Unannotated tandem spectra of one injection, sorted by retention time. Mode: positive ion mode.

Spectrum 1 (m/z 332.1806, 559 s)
# Ion m/z	Abundance
97.0579	45
104.9774	54
105.0334	312
106.0377	45
107.9705	45
120.1586	56
129.9278	42
141.1184	45
149.0589	999
150.0629	129
151.0667	76
184.8893	42
194.9910	45
247.0579	42

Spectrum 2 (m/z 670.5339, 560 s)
# Ion m/z	Abundance
115.1115	74
117.0911	40
173.1548	39
185.1321	54
214.1503	98
231.1949	43
272.1993	38
389.2533	49
658.9792	65
666.9865	696
667.4879	999
667.9910	398
668.4914	261
668.9938	78

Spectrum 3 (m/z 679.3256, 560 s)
# Ion m/z	Abundance
173.1526	11
243.0984	17
337.1050	418
338.1080	131
339.1093	42
344.7602	11
365.1360	999
366.1390	231
367.1404	58
368.1459	19
551.3409	13
607.3899	12
614.3315	12
677.4419	17

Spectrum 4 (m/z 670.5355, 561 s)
# Ion m/z	Abundance
115.1104	55
116.1157	30
173.1540	42
214.1543	37
365.1322	30
387.2712	27
429.2800	28
658.4742	29
658.9698	98
666.9888	603
667.4897	999
667.9909	435
668.4881	141
668.9961	47

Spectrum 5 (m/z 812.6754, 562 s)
# Ion m/z	Abundance
115.1125	200
173.1564	152
233.1744	86
234.1804	135
337.1053	121
365.1388	187
497.8271	90
559.3685	86
809.1069	97
809.6135	543
810.0449	111
810.1136	999
810.6259	615
811.1242	283

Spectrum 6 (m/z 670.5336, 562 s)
# Ion m/z	Abundance
115.1122	58
366.1338	40
485.3470	50
601.4252	44
658.9749	64
659.4721	50
666.5187	44
666.9874	876
667.4892	999
667.7644	42
667.9910	348
668.4892	173
668.9608	41
668.9977	81

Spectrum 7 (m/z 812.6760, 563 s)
# Ion m/z	Abundance
115.1088	64
163.0736	54
173.1515	139
175.1326	55
185.1317	55
365.1373	104
366.1432	49
644.4310	50
676.1908	47
809.1712	52
809.6134	646
810.1133	999
810.6192	470
811.1226	111

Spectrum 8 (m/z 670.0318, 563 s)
# Ion m/z	Abundance
173.1543	67
214.1562	39
250.9011	50
329.2316	52
365.1364	48
369.2558	46
387.2594	41
658.9796	76
659.4785	49
666.5135	41
666.9874	999
667.4886	905
667.9888	388
668.4863	197

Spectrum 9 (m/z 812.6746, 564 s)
# Ion m/z	Abundance
115.1114	131
175.1344	87
231.2004	67
365.1346	999
366.1381	334
367.1389	72
429.2795	73
469.3221	95
801.0926	64
809.3521	67
809.6131	534
810.1149	479
810.6132	336
811.1099	101

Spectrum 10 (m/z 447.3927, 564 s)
# Ion m/z	Abundance
121.0303	100
122.0304	82
141.1657	123
149.0245	999
150.0249	89
167.0343	186
177.1115	74
198.9729	85
224.8794	82
233.9187	93
307.1835	89
365.1353	320
366.1367	108
405.3668	134

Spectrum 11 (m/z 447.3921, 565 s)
# Ion m/z	Abundance
107.9665	155
121.0282	114
149.0234	999
150.0285	98
167.0329	387
168.0429	131
192.9448	124
258.0272	87
277.9159	178
307.1892	101
365.1321	488
366.1400	124
405.3470	121
433.2133	104

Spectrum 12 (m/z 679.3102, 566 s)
# Ion m/z	Abundance
213.1725	19
233.0648	19
269.7240	19
337.1059	463
338.1082	119
339.1049	29
365.1357	999
366.1368	193
367.1418	37
439.2044	35
439.2705	19
541.3923	18
663.9825	18
664.4370	30

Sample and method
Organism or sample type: Homo sapiens
Instrument: maXis
Run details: material: skin swab
Project: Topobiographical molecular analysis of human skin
